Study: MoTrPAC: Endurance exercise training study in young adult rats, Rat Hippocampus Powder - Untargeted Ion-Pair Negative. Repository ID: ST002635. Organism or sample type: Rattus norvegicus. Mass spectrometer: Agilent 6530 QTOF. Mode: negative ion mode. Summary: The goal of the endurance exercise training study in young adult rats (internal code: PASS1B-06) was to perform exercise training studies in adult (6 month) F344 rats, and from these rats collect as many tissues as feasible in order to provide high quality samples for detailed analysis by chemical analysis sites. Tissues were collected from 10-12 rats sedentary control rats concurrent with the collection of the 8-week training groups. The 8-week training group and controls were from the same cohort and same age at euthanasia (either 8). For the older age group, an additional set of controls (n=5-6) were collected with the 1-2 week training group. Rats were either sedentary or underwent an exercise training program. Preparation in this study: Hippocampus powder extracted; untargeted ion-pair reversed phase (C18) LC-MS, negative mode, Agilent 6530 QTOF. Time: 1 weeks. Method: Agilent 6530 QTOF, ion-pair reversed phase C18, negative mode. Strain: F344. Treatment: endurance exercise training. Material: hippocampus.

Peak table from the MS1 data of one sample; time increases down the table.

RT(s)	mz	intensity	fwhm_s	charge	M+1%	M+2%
581	146.966	1.1e3	8	-	-	-
581	845.036	1.1e3	5	-	-	-
581	561.072	1.1e3	6	-	-	-
582	929.007	3.7e3	6	1	35	-
582	672.022	3.3e3	6	-	-	-
582	135.030	3.1e3	7	-	-	-
582	962.068	2.9e3	6	1	38	-
582	463.999	2.9e3	7	1	18	-
582	678.097	2.8e3	6	1	35	-
582	694.003	1.9e3	6	-	-	-
582	1108.095	1.8e3	6	-	-	-
582	801.080	1.2e3	6	-	-	-
583	868.002	4.4e3	6	1	38	-
583	1137.151	2.1e3	6	1	60	-
583	526.996	2.0e3	8	-	-	-
583	628.009	1.6e3	6	-	-	-
583	424.976	1.4e3	4	-	-	-
583	632.997	1.3e3	4	-	-	-
583	160.044	1.2e3	6	-	-	-
583	548.979	1.1e3	8	-	-	-
583	1159.132	1.1e3	7	1	62	-
584	1098.376	4.0e3	6	1	48	-
584	504.078	3.3e3	7	1	22	-
584	137.038	2.4e3	4	-	-	-
584	716.110	2.2e3	9	1	35	-
584	806.998	2.1e3	5	-	-	-
584	824.413	2.0e3	7	1	53	-
584	184.986	1.9e3	6	-	-	-
584	889.983	1.8e3	5	-	-	-
584	1059.353	1.7e3	5	1	38	-
584	633.370	1.1e3	6	-	-	-
584	983.490	1.1e3	6	1	74	-
585	771.415	1.8e3	4	-	-	-
586	561.967	1.5e3	5	-	-	-
586	369.275	1.2e3	10	-	-	-
587	1185.091	4.1e3	4	1	28	-
587	306.077	1.6e3	8	-	-	-
587	1146.070	1.6e3	4	1	36	-
587	827.048	1.4e3	6	1	66	-
587	282.953	1.3e3	6	-	-	-
587	928.060	1.2e3	6	-	-	-
587	708.143	1.1e3	6	-	-	-
587	921.421	1.1e3	8	1	59	-
588	815.360	4.5e3	6	1	43	-
588	862.018	4.3e3	5	-	-	-
588	965.448	3.8e3	7	1	53	25
588	605.108	3.4e3	5	1	33	-
588	959.985	2.5e3	4	-	-	-
588	539.985	2.0e3	5	-	-	-
588	659.933	1.3e3	4	-	-	-
588	529.122	1.1e3	5	-	-	-
589	59.015	2.3e3	12	-	-	-
589	709.114	1.4e3	6	-	-	-
590	1107.141	4.1e3	5	1	37	-
590	806.048	3.5e3	4	-	-	-
590	696.142	3.0e3	13	1	47	-
590	1129.119	1.7e3	6	-	-	-
590	1053.499	1.6e3	9	1	71	-
590	1068.122	1.4e3	4	-	-	-
590	765.054	1.4e3	8	-	-	-
591	1048.078	4.2e3	5	1	41	-
591	1009.474	3.9e3	8	1	54	27
591	1104.047	2.6e3	5	1	35	-
591	1053.505	1.7e3	11	1	68	-
591	768.103	1.3e3	4	-	-	-
591	742.990	1.0e3	12	-	-	-
592	782.015	3.4e3	7	1	23	-
592	885.967	3.3e3	6	-	-	-
592	798.934	3.2e3	4	-	-	-
592	641.206	1.8e3	7	-	-	-
592	907.952	1.7e3	9	-	-	-
592	1042.059	1.5e3	6	-	-	-
592	1135.104	1.5e3	9	-	-	-
592	1122.010	1.4e3	5	-	-	-
592	803.989	1.2e3	4	-	-	-
592	662.099	1.1e3	13	-	-	-
592	1160.914	1.1e3	4	-	-	-
592	458.939	1.0e3	7	-	-	-
593	1062.944	4.3e3	6	-	-	-
593	720.012	2.1e3	7	-	-	-
593	1169.093	1.9e3	10	1	41	-
593	545.972	1.5e3	8	-	-	-
594	1018.980	3.3e3	6	-	-	-
594	436.956	3.0e3	6	-	-	-
594	685.005	2.0e3	5	-	-	-
594	972.999	1.5e3	5	1	43	-
594	863.988	1.5e3	6	-	-	-
594	951.018	1.4e3	4	-	-	-
594	1134.018	1.2e3	8	-	-	-
594	1169.022	1.0e3	10	-	-	-
595	772.040	4.1e3	5	-	-	-
595	722.949	2.1e3	9	-	-	-
595	1143.975	1.6e3	5	-	-	-
595	1126.407	1.5e3	8	1	70	-
595	891.007	1.5e3	8	-	-	-
595	1171.959	1.4e3	10	-	-	-
595	681.067	1.4e3	9	-	-	-
595	612.014	1.3e3	10	-	-	-
595	1147.040	1.2e3	4	-	-	-
595	826.035	1.0e3	5	-	-	-
